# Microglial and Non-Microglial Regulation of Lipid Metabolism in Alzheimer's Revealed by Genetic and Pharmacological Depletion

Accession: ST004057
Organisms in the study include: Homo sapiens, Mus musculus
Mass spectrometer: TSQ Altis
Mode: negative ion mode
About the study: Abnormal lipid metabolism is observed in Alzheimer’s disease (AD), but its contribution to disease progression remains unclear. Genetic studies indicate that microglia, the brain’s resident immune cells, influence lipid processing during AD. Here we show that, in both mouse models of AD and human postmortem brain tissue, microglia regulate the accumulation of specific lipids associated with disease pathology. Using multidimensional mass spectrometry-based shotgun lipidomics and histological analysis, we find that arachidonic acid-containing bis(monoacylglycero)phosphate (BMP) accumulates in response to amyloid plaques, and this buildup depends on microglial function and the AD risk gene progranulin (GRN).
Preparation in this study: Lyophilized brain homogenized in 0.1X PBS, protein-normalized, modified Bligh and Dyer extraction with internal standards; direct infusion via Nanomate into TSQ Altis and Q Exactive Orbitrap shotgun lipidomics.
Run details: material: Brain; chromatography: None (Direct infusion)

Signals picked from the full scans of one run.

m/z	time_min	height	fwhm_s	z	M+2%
867.8	0.04	2.4e4	5	-	-
759.9	0.05	5.1e4	6	-	-
904.9	0.05	4.1e4	6	-	-
653.9	0.05	1.8e4	6	-	-
744.2	0.07	5.3e4	4	1	-
968.8	0.07	4.4e4	10	-	-
662.1	0.07	4.3e4	4	-	-
747.7	0.07	3.1e4	4	-	-
925.2	0.07	2.7e4	4	-	-
738.2	0.08	1.4e5	4	-	-
727.9	0.08	5.4e4	2	-	-
763.3	0.08	4.6e4	6	-	-
725.0	0.08	4.3e4	7	-	-
706.8	0.08	2.7e4	6	-	-
912.7	0.08	2.6e4	7	-	-
717.9	0.08	2.5e4	6	-	-
698.1	0.09	4.2e4	7	-	-
751.3	0.09	4.0e4	6	-	-
971.3	0.09	3.9e4	5	-	-
754.0	0.09	3.8e4	5	-	-
999.5	0.09	3.1e4	7	-	-
784.8	0.09	2.9e4	6	-	-
907.0	0.09	2.4e4	5	-	-
601.9	0.11	6.2e4	11	-	-
666.3	0.11	6.0e4	6	-	-
926.4	0.11	5.8e4	14	-	-
645.4	0.11	5.0e4	10	-	-
654.6	0.11	4.9e4	34	-	-
969.4	0.11	3.7e4	3	-	-
651.4	0.11	2.9e4	6	-	-
672.7	0.12	7.1e4	14	-	-
690.0	0.12	5.1e4	4	-	-
721.8	0.12	4.9e4	7	-	-
740.9	0.12	4.8e4	6	-	-
856.7	0.12	4.5e4	5	-	-
965.4	0.12	4.1e4	11	-	-
681.9	0.12	3.8e4	9	-	-
910.9	0.12	3.5e4	5	1	-
995.4	0.12	3.2e4	5	-	-
957.9	0.12	1.9e4	6	-	-
